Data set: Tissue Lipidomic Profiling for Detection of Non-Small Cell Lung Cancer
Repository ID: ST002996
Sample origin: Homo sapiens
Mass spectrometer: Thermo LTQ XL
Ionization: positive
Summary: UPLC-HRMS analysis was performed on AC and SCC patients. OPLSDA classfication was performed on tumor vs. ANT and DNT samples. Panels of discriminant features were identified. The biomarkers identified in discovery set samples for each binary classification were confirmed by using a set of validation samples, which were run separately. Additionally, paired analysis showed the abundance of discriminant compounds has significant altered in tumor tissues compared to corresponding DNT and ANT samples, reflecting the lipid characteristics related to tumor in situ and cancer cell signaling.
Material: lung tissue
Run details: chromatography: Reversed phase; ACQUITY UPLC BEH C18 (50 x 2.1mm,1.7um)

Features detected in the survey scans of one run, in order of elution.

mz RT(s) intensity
904.714 805 8.4e6
800.652 805 7.3e6
692.665 805 1.9e6
341.305 805 1.6e6
948.733 805 1.5e6
197.418 805 1.2e6
758.569 805 8.6e5
661.611 807 1.2e7
774.636 807 5.9e6
868.603 807 5.7e6
670.610 807 3.8e6
656.595 807 3.5e6
664.587 807 3.4e6
832.620 807 3.4e6
430.376 807 1.7e6
734.568 807 1.2e6
760.583 807 1.2e6
786.599 807 7.7e5
206.922 807 7.7e5
191.070 807 7.0e5
850.669 808 7.2e6
826.668 808 5.8e6
896.635 808 5.3e6
159.042 808 1.7e6
709.645 808 1.3e6
674.608 808 1.0e6
640.623 809 5.2e6
125.000 809 4.5e6
185.057 809 2.5e6
830.662 809 2.3e6
839.638 809 1.4e6
649.597 809 8.9e5
590.587 810 8.9e6
660.628 810 5.6e6
512.197 810 5.0e6
960.733 810 4.3e6
200.418 810 4.0e6
802.588 810 1.6e6
200.669 810 1.6e6
853.719 810 1.4e6
632.570 810 7.4e5
690.244 812 3.7e6
651.648 812 2.4e6
204.087 812 2.0e6
992.759 812 1.7e6
900.682 812 1.7e6
630.578 812 1.5e6
796.666 812 9.4e5
720.633 812 7.3e5
857.710 814 5.2e6
812.697 814 4.3e6
696.592 814 3.7e6
366.139 814 3.0e6
603.533 814 1.2e6
209.081 814 1.0e6
682.610 814 9.6e5
138.055 814 9.6e5
635.501 815 7.8e6
690.603 815 7.5e6
313.274 815 3.3e6
360.150 815 1.9e6
620.598 815 1.9e6
673.570 815 1.3e6
716.617 815 9.3e5
711.532 815 8.1e5
638.608 815 7.3e5
786.681 816 8.8e6
1056.275 816 8.1e6
738.623 816 5.2e6
624.629 816 2.9e6
695.557 816 2.7e6
635.645 816 2.1e6
918.693 816 2.0e6
598.576 816 1.5e6
664.623 816 1.5e6
946.770 816 9.8e5
753.642 816 9.6e5
367.321 816 9.2e5
780.634 816 8.6e5
909.712 816 7.8e5
339.289 817 1.2e7
680.480 817 9.6e6
365.105 817 9.6e6
429.373 817 4.4e6
369.352 817 4.1e6
623.561 817 4.0e6
824.699 817 3.2e6
1162.819 817 2.6e6
826.631 817 2.6e6
876.681 817 2.0e6
780.589 817 1.7e6
383.331 817 1.6e6
806.685 817 1.3e6
814.633 817 1.3e6
997.309 817 1.1e6
415.211 817 1.1e6
659.406 817 1.0e6
422.303 817 9.3e5
686.606 817 8.9e5
442.400 817 8.7e5
935.729 817 8.3e5
952.761 817 8.2e5
629.548 817 7.7e5
954.776 817 7.3e5
666.603 818 1.2e7
406.329 818 7.9e6
671.558 818 6.6e6
580.603 818 5.4e6
634.640 818 2.6e6
654.616 818 1.9e6
990.744 818 1.8e6
687.532 818 1.6e6
367.336 818 1.2e6
861.653 818 1.2e6
628.374 818 1.1e6
806.604 818 9.2e5
712.608 818 9.1e5
708.512 818 8.0e5
1158.784 819 1.1e7
764.639 819 8.1e6
684.650 819 6.9e6
636.628 819 5.9e6
618.618 819 4.5e6
788.616 819 4.2e6
930.775 819 3.7e6
904.759 819 3.1e6
838.632 819 2.0e6
736.608 819 2.0e6
693.618 819 1.6e6
697.573 819 1.5e6
651.567 819 1.5e6
628.601 819 1.4e6
920.756 819 1.4e6
707.633 819 1.3e6
721.506 819 1.2e6
735.660 819 1.0e6
677.582 819 1.0e6
790.559 819 9.5e5
522.597 819 9.3e5
104.071 819 8.8e5
723.509 819 7.9e5
735.571 819 7.5e5
548.377 819 7.4e5
829.716 820 1.1e7
1118.792 820 1.0e7
668.654 820 4.2e6
881.717 820 3.7e6
126.310 820 3.7e6
126.421 820 2.6e6
1153.830 820 2.3e6
837.644 820 2.1e6
928.760 820 1.9e6
902.743 820 1.9e6
721.645 820 1.5e6
847.725 820 1.3e6
126.307 820 1.2e6
733.643 820 1.1e6
723.659 820 8.9e5
284.134 820 8.1e5
877.730 820 7.8e5
126.419 820 7.6e5
978.774 820 7.5e5
878.740 820 7.4e5
769.703 822 7.4e6
898.652 822 3.6e6
761.621 822 2.3e6
719.629 822 1.4e6
610.614 822 1.2e6
735.605 822 7.7e5
920.709 823 7.6e6
863.696 823 7.5e6
706.681 823 7.0e6
772.272 823 3.7e6
1130.294 823 1.7e6
599.504 823 1.3e6
186.044 823 8.6e5
612.608 824 8.7e6
773.273 824 3.4e6
1000.765 824 1.6e6
815.597 825 6.5e6
894.693 825 3.6e6
815.070 826 6.1e6
159.042 826 4.5e6
817.355 826 2.4e6
956.737 826 2.4e6
867.729 826 2.1e6
226.120 826 1.8e6
816.312 826 1.7e6
204.424 826 1.1e6
203.922 827 9.7e6
125.000 827 8.7e6
656.633 827 6.9e6
185.057 827 6.8e6
204.173 827 3.5e6
586.592 829 1.6e6
836.651 830 2.4e6
810.681 830 2.3e6
896.708 831 8.6e6
866.700 831 2.1e6
262.253 831 1.8e6
